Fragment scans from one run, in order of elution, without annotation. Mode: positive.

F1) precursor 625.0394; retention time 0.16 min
#ProductMz	INTENSITY
331.9525	21
393.9694	34
455.9860	30
475.9919	36
477.9883	45
540.0068	138
541.0096	38
558.0172	49
622.0289	999
623.0323	343

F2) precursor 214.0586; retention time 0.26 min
#ProductMz	INTENSITY
135.0925	340
136.0992	999
137.1050	239
149.1054	252
151.0865	246
152.0923	216
165.1027	649
166.1049	160
167.1150	116
195.1121	627

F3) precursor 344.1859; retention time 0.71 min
#ProductMz	INTENSITY
116.0722	208
132.0788	81
173.1308	81
183.1479	80
198.0697	81
215.1165	514
231.0948	87
239.1256	97
299.1770	999
300.1846	192

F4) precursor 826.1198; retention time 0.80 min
#ProductMz	INTENSITY
146.0593	24
188.0701	308
189.0735	33
205.0962	86
622.0291	999
623.0325	144
624.0327	20

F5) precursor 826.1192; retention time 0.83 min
#ProductMz	INTENSITY
146.0594	24
188.0704	300
189.0732	32
205.0973	88
622.0281	999
623.0318	137
624.0312	21

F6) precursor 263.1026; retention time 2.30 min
#ProductMz	INTENSITY
120.0812	459
130.0652	999
132.0440	902
144.0820	353
146.0580	177
156.0813	380
157.0769	369
158.0594	450
174.0551	284
185.0725	155

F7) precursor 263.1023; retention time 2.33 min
#ProductMz	INTENSITY
120.0813	442
130.0657	999
132.0442	554
144.0810	369
146.0592	214
156.0800	256
157.0759	275
158.0593	309
174.0540	196
184.0735	146

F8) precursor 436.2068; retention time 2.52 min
#ProductMz	INTENSITY
82.0653	135
112.1132	315
120.0803	212
128.0714	168
136.0806	167
146.0965	455
162.0905	999
163.0951	315
275.1446	144
323.1226	164

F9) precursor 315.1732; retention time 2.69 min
#ProductMz	INTENSITY
110.0727	110
138.0506	54
149.0598	111
153.0641	81
160.0782	63
202.1041	104
215.1179	999
216.1221	201
219.0732	55
315.1701	804

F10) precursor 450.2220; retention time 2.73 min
#ProductMz	INTENSITY
112.1133	138
136.0751	122
138.0560	72
156.0735	85
162.0913	999
163.0953	140
235.1412	80
275.1767	223
312.1591	79
337.1391	232

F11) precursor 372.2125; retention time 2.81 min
#ProductMz	INTENSITY
98.0962	337
98.1180	43
110.0715	129
112.1122	999
156.0798	68
211.1810	339
212.1860	43
273.1429	202
324.2237	73
370.2345	125

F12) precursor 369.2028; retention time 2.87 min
#ProductMz	INTENSITY
120.0765	144
123.0553	961
130.0656	197
141.0636	351
147.1147	210
193.1267	158
351.1903	281
351.2466	135
352.1882	164
369.1994	999

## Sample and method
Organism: Mus musculus
Instrument: impact
Extract: methanol-water (1:1)
Method: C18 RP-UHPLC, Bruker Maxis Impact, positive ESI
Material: caecum tissue
Health: healthy
Dataset: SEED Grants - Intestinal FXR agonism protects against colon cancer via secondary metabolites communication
